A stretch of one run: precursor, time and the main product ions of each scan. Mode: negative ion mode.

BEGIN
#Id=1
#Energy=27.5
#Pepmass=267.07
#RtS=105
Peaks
194.08 0.06
206.00 0.58
207.06 0.03
223.04 0.13
249.93 1.00
250.98 0.06
END

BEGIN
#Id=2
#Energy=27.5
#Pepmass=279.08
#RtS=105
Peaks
143.94 0.06
159.89 1.00
234.99 0.05
261.13 0.08
END

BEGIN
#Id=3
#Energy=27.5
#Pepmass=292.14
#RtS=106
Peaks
101.08 0.05
130.05 0.13
160.96 0.07
172.16 0.03
202.01 1.00
214.12 0.03
232.07 0.09
244.05 0.43
274.10 0.08
END

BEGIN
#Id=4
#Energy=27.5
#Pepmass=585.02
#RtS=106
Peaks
201.95 0.16
244.16 0.07
292.08 1.00
END

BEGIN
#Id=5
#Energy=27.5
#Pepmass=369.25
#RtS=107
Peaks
180.98 0.10
199.14 0.44
202.04 0.29
211.11 0.07
243.11 0.27
249.06 0.11
261.07 0.23
271.14 0.12
279.03 0.09
352.10 1.00
END

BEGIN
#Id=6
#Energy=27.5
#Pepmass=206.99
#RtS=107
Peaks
108.91 0.03
189.96 1.00
END

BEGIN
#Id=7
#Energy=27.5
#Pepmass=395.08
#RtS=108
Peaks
134.90 0.05
233.01 0.02
315.05 1.00
316.12 0.15
351.27 0.02
END

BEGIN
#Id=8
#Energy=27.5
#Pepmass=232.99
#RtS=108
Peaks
80.96 0.04
96.86 0.03
152.92 1.00
154.08 0.06
END

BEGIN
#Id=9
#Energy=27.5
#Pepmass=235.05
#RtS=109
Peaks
80.94 0.04
96.93 0.03
152.99 0.67
153.97 1.00
155.02 0.09
END

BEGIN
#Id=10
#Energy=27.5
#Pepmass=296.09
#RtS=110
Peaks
132.95 0.10
149.97 1.00
150.96 0.06
163.94 0.06
190.96 0.03
205.98 0.13
264.20 0.06
278.05 0.04
END

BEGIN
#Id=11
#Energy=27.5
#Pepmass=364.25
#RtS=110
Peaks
217.08 0.03
277.13 1.00
278.14 0.12
319.05 0.04
END

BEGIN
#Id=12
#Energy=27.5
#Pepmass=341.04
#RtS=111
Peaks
296.99 1.00
END

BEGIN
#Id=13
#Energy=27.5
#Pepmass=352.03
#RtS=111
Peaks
308.01 1.00
334.11 0.03
END

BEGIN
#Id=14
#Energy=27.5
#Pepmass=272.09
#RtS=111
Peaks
192.01 1.00
193.07 0.08
END

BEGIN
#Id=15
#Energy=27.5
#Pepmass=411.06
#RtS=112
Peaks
128.01 1.00
133.92 0.74
281.87 0.20
366.11 0.03
367.13 0.04
393.12 0.03
END

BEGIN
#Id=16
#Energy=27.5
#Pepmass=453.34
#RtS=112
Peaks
187.06 0.03
195.05 0.02
213.08 0.04
221.04 0.09
231.05 1.00
232.17 0.07
337.19 0.09
343.21 0.04
435.16 0.08
END

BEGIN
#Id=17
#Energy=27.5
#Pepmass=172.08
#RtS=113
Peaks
72.96 0.03
154.06 1.00
172.01 0.21
END

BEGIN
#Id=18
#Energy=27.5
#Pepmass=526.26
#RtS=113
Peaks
308.08 0.14
354.25 0.04
379.15 0.05
439.08 1.00
440.24 0.18
END

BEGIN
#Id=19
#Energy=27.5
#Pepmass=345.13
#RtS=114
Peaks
171.23 0.10
172.08 1.00
END

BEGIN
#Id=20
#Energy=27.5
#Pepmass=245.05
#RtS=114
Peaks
74.04 0.04
129.06 0.05
131.12 0.03
170.01 0.05
172.96 1.00
227.05 0.23
END

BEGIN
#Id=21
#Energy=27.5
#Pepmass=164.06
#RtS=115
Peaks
147.16 1.00
164.03 0.38
END

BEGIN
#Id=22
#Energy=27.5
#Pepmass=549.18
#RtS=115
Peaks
190.06 0.33
192.00 0.13
196.06 0.24
310.15 0.20
343.17 0.10
352.03 0.52
353.11 0.10
354.19 0.45
358.08 0.74
387.05 1.00
END

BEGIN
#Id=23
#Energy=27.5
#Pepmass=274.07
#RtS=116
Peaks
192.00 0.09
194.04 1.00
195.10 0.08
END

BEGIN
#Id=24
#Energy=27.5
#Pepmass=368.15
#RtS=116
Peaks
164.08 0.92
252.19 0.13
258.99 1.00
287.16 0.58
288.13 0.22
289.33 0.09
323.25 0.14
324.18 0.11
350.12 0.10
351.17 0.07
END

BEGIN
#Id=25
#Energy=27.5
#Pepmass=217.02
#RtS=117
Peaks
79.88 0.06
80.95 0.13
96.89 0.04
136.93 1.00
138.03 0.06
216.99 0.10
END

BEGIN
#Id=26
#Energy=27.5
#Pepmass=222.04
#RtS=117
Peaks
178.19 1.00
END

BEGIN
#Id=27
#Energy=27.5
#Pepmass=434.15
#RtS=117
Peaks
191.97 0.32
193.02 0.04
240.99 1.00
242.03 0.07
354.11 0.66
355.07 0.12
END

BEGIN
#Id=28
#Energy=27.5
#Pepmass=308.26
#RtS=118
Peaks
113.91 1.00
114.95 0.03
175.03 0.03
193.05 0.09
210.96 0.03
217.17 0.05
263.19 0.03
264.07 0.03
289.05 0.03
290.16 0.03
END

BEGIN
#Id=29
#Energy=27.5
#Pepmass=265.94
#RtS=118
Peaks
133.94 1.00
222.14 0.05
END

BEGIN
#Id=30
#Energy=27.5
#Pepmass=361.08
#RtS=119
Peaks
235.06 0.26
237.08 1.00
237.89 0.23
242.06 0.28
273.83 0.28
281.04 0.20
316.18 0.43
316.97 0.61
341.95 0.45
343.21 0.23
END

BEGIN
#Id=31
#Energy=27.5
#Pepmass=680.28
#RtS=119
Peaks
194.11 0.05
221.03 0.13
287.04 0.04
340.91 0.05
383.09 0.21
407.12 0.17
425.08 0.04
485.12 1.00
486.20 0.15
671.93 0.05
END

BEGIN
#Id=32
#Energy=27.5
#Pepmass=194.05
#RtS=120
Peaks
120.90 0.11
139.07 0.02
148.95 1.00
149.98 0.06
164.00 0.02
166.04 0.05
167.19 0.02
179.08 0.33
180.00 0.03
193.99 0.77
END

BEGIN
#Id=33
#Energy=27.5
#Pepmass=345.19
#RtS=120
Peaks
263.13 0.10
265.09 1.00
266.19 0.08
END

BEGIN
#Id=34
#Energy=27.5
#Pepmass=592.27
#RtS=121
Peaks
192.95 0.17
236.96 0.86
239.08 0.11
354.22 0.16
471.20 0.07
533.18 1.00
547.40 0.03
557.04 0.03
573.32 0.12
574.25 0.08
END

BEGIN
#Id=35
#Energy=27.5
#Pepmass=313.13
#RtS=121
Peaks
233.06 1.00
234.13 0.12
END

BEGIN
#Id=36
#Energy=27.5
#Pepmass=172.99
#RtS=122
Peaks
79.96 0.07
92.96 0.30
93.97 0.03
109.05 0.03
128.84 0.01
130.97 0.02
145.88 0.22
154.04 0.04
154.99 0.02
172.95 1.00
END

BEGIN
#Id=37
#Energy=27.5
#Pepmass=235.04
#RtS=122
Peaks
73.98 0.08
160.01 1.00
161.04 0.03
191.00 0.53
192.13 0.03
END

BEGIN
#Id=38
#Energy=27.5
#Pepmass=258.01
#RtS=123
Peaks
80.98 0.07
178.08 1.00
179.14 0.08
END

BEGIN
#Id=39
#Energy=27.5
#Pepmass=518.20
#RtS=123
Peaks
194.01 1.00
END

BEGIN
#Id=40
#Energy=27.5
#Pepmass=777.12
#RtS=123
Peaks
258.01 1.00
518.20 0.03
540.14 0.03
END

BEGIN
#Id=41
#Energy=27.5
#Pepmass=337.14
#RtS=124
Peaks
247.08 0.03
249.07 0.81
250.06 0.08
291.00 0.72
292.16 0.12
293.09 1.00
294.10 0.15
318.91 0.44
320.05 0.06
END

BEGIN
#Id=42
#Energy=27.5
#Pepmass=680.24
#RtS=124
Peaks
193.97 0.16
221.12 0.23
338.20 0.11
383.07 0.20
407.13 0.37
408.20 0.06
425.19 0.05
485.11 1.00
486.17 0.16
662.17 0.05
END

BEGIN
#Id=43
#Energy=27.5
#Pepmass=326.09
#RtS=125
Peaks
100.90 0.03
161.00 0.02
164.07 0.17
235.95 1.00
266.00 0.06
278.14 0.49
307.88 0.05
END

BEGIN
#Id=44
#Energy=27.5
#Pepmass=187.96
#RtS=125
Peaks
144.15 1.00
END

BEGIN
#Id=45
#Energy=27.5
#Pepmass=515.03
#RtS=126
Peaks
143.93 0.02
164.07 0.05
188.02 1.00
236.06 0.12
278.11 0.04
325.96 0.81
END

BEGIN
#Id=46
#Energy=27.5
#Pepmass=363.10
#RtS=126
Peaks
205.13 0.03
207.00 0.03
222.04 0.08
237.08 1.00
238.15 0.10
268.16 0.04
280.96 0.05
283.08 0.12
END

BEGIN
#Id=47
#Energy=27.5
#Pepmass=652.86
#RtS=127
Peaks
236.02 0.15
278.13 0.06
325.97 1.00
363.07 0.03
608.35 0.02
634.19 0.02
635.28 0.02
END

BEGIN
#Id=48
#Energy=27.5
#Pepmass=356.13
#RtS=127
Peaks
194.15 1.00
END

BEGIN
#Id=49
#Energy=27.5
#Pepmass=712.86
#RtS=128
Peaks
356.07 1.00
END

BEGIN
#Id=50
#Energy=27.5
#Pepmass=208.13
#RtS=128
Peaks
118.98 0.04
120.04 0.19
121.12 0.08
145.06 0.04
146.02 0.08
164.03 1.00
189.14 0.03
189.99 0.07
END

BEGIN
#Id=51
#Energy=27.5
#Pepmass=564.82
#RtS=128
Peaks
194.07 0.04
354.26 0.02
356.06 1.00
END

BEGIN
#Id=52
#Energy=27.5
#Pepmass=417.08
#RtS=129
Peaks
207.21 0.08
208.30 1.00
292.21 0.03
END

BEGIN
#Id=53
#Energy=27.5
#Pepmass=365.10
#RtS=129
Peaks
203.16 0.19
245.07 0.03
275.01 1.00
287.06 0.03
305.03 0.10
317.09 0.31
347.25 0.05
END

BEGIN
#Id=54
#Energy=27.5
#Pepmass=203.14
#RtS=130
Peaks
115.94 0.28
142.03 0.11
159.03 1.00
160.03 0.04
173.12 0.03
186.01 0.10
END

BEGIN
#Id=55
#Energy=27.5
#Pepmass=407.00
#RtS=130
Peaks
203.15 1.00
END

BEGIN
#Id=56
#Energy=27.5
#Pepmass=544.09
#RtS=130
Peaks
203.05 1.00
END

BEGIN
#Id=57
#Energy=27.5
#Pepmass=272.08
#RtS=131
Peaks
153.09 0.04
190.02 0.09
191.95 1.00
193.01 0.08
210.07 0.03
254.05 0.10
END

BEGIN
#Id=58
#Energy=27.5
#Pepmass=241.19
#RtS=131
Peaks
197.12 1.00
198.18 0.11
END

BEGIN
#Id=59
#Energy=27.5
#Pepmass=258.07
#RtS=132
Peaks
178.09 1.00
179.13 0.12
193.98 0.06
216.17 0.03
END

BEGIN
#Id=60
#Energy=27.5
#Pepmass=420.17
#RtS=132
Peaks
306.20 0.03
308.22 0.12
330.30 0.13
338.08 0.27
339.31 0.09
340.19 1.00
341.21 0.14
360.25 0.02
402.23 0.02
END

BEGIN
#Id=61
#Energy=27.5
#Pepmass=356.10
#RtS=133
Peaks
194.05 1.00
END

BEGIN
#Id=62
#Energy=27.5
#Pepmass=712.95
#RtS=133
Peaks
355.05 0.05
356.16 1.00
694.49 0.03
END

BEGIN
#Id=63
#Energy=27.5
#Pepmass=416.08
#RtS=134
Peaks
223.03 0.03
224.00 0.04
397.27 0.02
398.31 0.13
399.11 1.00
END

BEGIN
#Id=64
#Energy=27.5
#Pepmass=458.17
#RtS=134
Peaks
338.07 0.06
355.10 0.33
397.12 0.02
414.09 1.00
441.09 0.02
END

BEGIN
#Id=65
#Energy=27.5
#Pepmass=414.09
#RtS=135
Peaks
190.10 0.05
341.16 0.02
396.09 0.18
397.06 1.00
398.23 0.03
END

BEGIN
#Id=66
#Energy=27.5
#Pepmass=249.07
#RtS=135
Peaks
74.03 0.03
113.00 0.04
130.98 1.00
173.99 0.08
205.11 0.04
END

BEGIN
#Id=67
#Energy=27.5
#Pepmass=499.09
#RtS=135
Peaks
249.12 1.00
END

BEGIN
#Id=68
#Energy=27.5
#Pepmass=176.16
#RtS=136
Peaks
119.94 0.01
131.97 0.01
133.03 0.02
148.11 0.06
149.03 0.02
157.95 0.01
158.92 0.01
175.93 1.00
END

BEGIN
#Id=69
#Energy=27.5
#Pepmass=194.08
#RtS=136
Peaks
122.08 0.08
123.06 1.00
123.97 0.06
134.96 0.21
151.98 0.02
194.05 0.82
END

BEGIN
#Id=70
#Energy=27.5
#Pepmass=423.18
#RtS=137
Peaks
217.09 1.00
218.11 0.12
261.15 0.06
379.09 0.35
380.12 0.05
END

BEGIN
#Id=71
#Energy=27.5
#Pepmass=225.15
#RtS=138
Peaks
80.93 0.22
82.95 1.00
84.07 0.09
124.96 0.06
130.06 0.05
143.03 0.29
180.96 0.03
207.14 0.63
208.13 0.08
225.15 0.03
END

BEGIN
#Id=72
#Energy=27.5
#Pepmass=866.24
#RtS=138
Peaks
704.61 0.32
754.00 0.55
768.27 0.38
816.84 0.46
821.32 0.35
829.00 0.52
847.50 0.34
848.43 1.00
849.69 0.49
857.55 0.41
END

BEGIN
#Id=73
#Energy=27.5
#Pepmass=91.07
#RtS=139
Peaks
58.87 0.04
70.94 0.06
75.08 0.01
88.91 0.03
90.97 1.00
END

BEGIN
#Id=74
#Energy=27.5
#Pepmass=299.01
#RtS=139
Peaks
161.95 1.00
254.14 0.03
270.13 0.02
280.05 0.08
281.12 0.06
END

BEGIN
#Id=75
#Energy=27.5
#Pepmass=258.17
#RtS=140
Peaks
73.95 0.06
145.04 0.05
170.08 0.05
178.15 0.07
199.08 1.00
212.16 0.04
214.13 0.05
239.49 0.07
240.20 0.16
241.21 0.04
END

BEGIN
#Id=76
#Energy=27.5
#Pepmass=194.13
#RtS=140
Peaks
91.02 0.02
106.94 0.02
122.90 1.00
123.94 0.06
129.05 0.05
135.04 0.19
151.99 0.02
176.94 0.04
179.08 0.03
194.07 0.45
END

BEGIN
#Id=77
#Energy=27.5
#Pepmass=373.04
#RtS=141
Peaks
148.91 1.00
206.02 0.04
223.04 0.59
263.05 0.03
285.21 0.06
311.12 0.06
328.11 0.03
329.18 0.06
355.01 0.23
356.02 0.37
END

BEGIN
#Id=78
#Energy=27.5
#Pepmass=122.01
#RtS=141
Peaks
77.04 0.01
78.02 0.10
121.92 1.00
END

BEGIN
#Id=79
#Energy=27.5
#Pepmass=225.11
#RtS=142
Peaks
80.99 0.16
82.95 1.00
83.93 0.03
124.95 0.10
126.01 0.03
143.14 0.18
180.98 0.03
191.98 0.02
207.04 0.53
208.63 0.12
END

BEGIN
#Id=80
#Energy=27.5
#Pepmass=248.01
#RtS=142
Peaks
134.02 0.10
203.96 1.00
END

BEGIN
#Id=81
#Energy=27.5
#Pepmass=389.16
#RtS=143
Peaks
233.05 0.26
245.24 0.06
263.06 0.24
265.15 0.10
277.09 0.15
289.19 0.12
307.12 0.85
308.19 0.14
309.13 1.00
310.18 0.14
END

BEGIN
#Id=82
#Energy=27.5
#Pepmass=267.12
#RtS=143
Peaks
96.85 1.00
187.00 0.48
188.04 0.04
222.17 0.04
222.93 0.04
248.11 0.03
249.16 0.03
END

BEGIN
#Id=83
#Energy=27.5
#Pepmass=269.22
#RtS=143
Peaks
96.96 0.05
113.03 0.06
130.93 0.45
194.07 0.10
207.10 0.05
225.08 0.38
226.04 0.05
241.04 0.07
251.08 1.00
252.10 0.11
END

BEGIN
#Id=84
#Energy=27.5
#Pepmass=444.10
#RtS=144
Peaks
192.06 0.27
207.08 0.21
282.43 0.13
283.16 0.55
383.22 0.29
400.20 1.00
401.29 0.04
425.36 0.04
427.00 0.57
428.16 0.07
END

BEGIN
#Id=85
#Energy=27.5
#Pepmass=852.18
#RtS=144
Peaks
272.09 0.33
273.15 0.04
499.15 1.00
500.17 0.17
579.17 0.25
690.28 0.04
723.18 0.04
833.66 0.05
834.33 0.13
835.30 0.06
END

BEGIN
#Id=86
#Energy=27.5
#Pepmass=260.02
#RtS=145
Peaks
130.96 1.00
END

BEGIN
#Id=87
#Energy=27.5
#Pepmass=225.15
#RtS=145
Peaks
81.01 0.07
82.90 0.46
125.10 0.04
142.97 0.10
180.99 0.05
191.98 1.00
192.98 0.17
207.03 0.26
208.15 0.02
END

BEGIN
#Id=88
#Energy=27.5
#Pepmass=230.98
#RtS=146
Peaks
74.01 0.75
156.02 1.00
187.20 0.04
188.15 0.07
213.12 0.02
END

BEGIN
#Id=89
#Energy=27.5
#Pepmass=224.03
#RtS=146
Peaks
82.97 0.07
181.11 0.03
192.01 1.00
207.15 0.03
END

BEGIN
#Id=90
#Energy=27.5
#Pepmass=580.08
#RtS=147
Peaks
374.15 0.22
417.27 0.29
433.04 1.00
476.04 0.60
477.03 0.12
519.24 0.08
520.10 0.24
536.15 0.14
562.49 0.27
563.11 0.92
END

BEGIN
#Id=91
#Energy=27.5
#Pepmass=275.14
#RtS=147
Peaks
108.94 0.10
127.01 1.00
127.95 0.06
147.05 0.13
230.15 0.03
231.15 0.18
232.13 0.04
END

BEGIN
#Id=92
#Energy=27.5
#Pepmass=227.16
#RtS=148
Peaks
73.99 0.77
82.99 0.19
83.97 0.14
97.93 1.00
115.96 0.58
141.90 0.34
183.13 0.11
208.20 0.20
209.05 0.15
227.19 0.11
END

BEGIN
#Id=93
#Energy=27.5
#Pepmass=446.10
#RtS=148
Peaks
334.10 0.06
364.13 0.15
366.14 1.00
367.16 0.20
END

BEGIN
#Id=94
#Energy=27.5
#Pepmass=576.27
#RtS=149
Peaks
355.19 0.02
397.24 0.05
414.15 0.08
503.09 0.04
517.00 0.05
532.27 0.04
558.48 0.08
559.14 1.00
560.20 0.22
END

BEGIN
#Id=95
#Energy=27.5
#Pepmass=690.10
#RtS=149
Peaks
272.10 0.11
497.05 0.03
499.17 1.00
500.28 0.18
570.21 0.02
658.64 0.02
671.97 0.03
END

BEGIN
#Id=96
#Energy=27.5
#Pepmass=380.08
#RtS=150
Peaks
363.12 1.00
364.15 0.05
END

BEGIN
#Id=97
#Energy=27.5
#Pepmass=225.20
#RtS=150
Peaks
81.01 0.17
82.99 1.00
84.03 0.04
124.92 0.07
142.98 0.27
181.04 0.04
192.11 0.06
207.08 0.58
208.10 0.09
209.20 0.06
END

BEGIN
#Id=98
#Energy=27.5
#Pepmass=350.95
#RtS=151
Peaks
263.04 0.22
264.04 0.03
289.08 0.14
307.03 1.00
308.15 0.10
333.03 0.17
END

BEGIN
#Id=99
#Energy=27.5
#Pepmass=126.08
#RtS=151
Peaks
125.13 0.16
126.07 1.00
END

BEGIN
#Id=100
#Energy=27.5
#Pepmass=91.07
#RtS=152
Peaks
59.08 0.04
70.92 0.08
75.02 0.01
88.93 0.04
90.91 1.00
END

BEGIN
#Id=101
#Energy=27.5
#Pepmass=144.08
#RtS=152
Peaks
99.09 0.01
101.07 0.01
124.92 0.02
143.98 1.00
END

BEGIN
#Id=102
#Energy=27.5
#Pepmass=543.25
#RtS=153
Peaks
338.05 0.34
352.12 0.08
355.07 0.36
397.10 0.31
398.02 0.07
414.15 1.00
415.15 0.12
484.13 0.22
525.18 0.53
526.14 0.14
END

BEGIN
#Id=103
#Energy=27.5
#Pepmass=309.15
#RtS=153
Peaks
264.99 1.00
266.06 0.12
END

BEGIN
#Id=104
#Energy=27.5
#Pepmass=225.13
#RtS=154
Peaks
80.98 0.14
83.02 1.00
84.01 0.02
124.99 0.09
142.98 0.20
182.11 0.02
192.21 0.02
207.12 0.58
208.07 0.05
209.16 0.06
END

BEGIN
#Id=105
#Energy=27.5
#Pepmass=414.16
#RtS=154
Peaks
189.99 0.16
294.20 0.04
341.11 0.47
342.16 0.05
353.09 0.30
354.10 0.04
370.23 0.04
396.09 0.22
397.10 1.00
398.27 0.06
END

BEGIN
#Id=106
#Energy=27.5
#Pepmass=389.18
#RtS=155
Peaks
162.02 0.36
195.09 1.00
233.15 0.21
248.16 0.18
263.03 0.49
265.20 0.28
302.17 0.78
309.11 0.47
344.02 0.18
370.22 0.17
END

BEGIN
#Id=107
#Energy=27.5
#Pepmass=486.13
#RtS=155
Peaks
148.08 0.03
190.03 0.05
192.02 0.62
249.07 0.13
251.07 0.05
295.01 1.00
376.10 0.19
442.23 0.08
467.23 0.04
468.16 0.14
END

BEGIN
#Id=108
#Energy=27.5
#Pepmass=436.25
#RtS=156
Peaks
244.98 0.03
341.18 0.08
359.99 0.05
376.17 0.02
377.12 0.05
419.09 1.00
420.13 0.21
END

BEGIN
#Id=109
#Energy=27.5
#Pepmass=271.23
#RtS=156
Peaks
113.04 0.09
131.03 1.00
169.11 0.11
183.14 0.08
196.09 0.46
197.18 0.10
209.17 0.11
227.23 0.23
242.98 0.08
252.91 0.07
END

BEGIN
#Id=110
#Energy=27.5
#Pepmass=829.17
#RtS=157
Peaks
341.22 0.03
353.08 0.05
397.16 0.07
411.07 0.02
414.10 1.00
811.17 0.09
812.05 0.07
END

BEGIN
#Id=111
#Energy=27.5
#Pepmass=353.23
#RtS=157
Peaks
189.85 0.89
191.94 0.91
266.97 0.35
273.15 1.00
308.01 0.78
309.09 0.34
310.04 0.87
311.21 0.32
335.04 0.33
336.20 0.54
END

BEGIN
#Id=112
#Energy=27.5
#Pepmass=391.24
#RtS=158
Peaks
246.09 0.06
249.06 0.06
263.15 0.15
264.16 0.32
271.14 0.08
290.17 0.15
307.18 0.33
308.11 1.00
309.10 0.16
310.19 0.06
END

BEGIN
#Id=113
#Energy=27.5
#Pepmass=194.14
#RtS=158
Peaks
79.85 1.00
123.02 0.08
134.97 0.03
152.01 0.03
186.60 0.06
194.16 0.05
END

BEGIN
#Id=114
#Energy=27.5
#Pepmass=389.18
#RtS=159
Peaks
195.03 0.04
233.16 0.03
245.16 0.07
248.07 0.07
263.04 0.32
264.11 0.05
289.10 0.15
307.09 1.00
308.10 0.16
309.19 0.04
END

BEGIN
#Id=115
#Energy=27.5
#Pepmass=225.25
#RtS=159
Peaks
81.03 0.15
83.00 1.00
84.02 0.04
124.94 0.08
143.00 0.25
207.00 0.60
208.15 0.05
END

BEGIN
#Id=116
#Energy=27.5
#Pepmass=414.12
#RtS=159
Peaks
190.09 0.03
282.12 0.03
338.11 0.36
341.23 0.06
353.15 0.03
355.13 1.00
396.31 0.13
397.12 0.19
END

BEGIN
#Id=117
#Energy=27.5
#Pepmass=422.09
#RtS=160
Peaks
334.16 0.06
377.52 0.04
378.19 0.30
379.21 0.03
405.05 1.00
406.07 0.05
END

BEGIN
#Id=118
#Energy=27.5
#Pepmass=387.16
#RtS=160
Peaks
229.11 0.07
246.17 0.07
258.08 0.07
263.18 0.28
268.16 0.07
290.20 0.36
291.03 0.08
305.06 1.00
306.09 0.18
369.18 0.05
END

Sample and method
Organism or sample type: Rattus norvegicus
Instrument: Thermo Q Exactive Orbitrap
Preparation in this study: Brain hemisphere flash frozen in liquid nitrogen; reversed phase ACE Excel 2 C18-PFP column (100 x 2.1 mm, 2 um); Thermo Q Exactive Orbitrap, positive and negative modes.
This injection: method: negative mode, reversed phase C18-PFP; material: brain tissue; chromatography: Reversed phase; ACE Excel 2 C18-PFP (100 x 2.1mm, 2um)
Dataset: Cocaine administration and withdrawal
Accession: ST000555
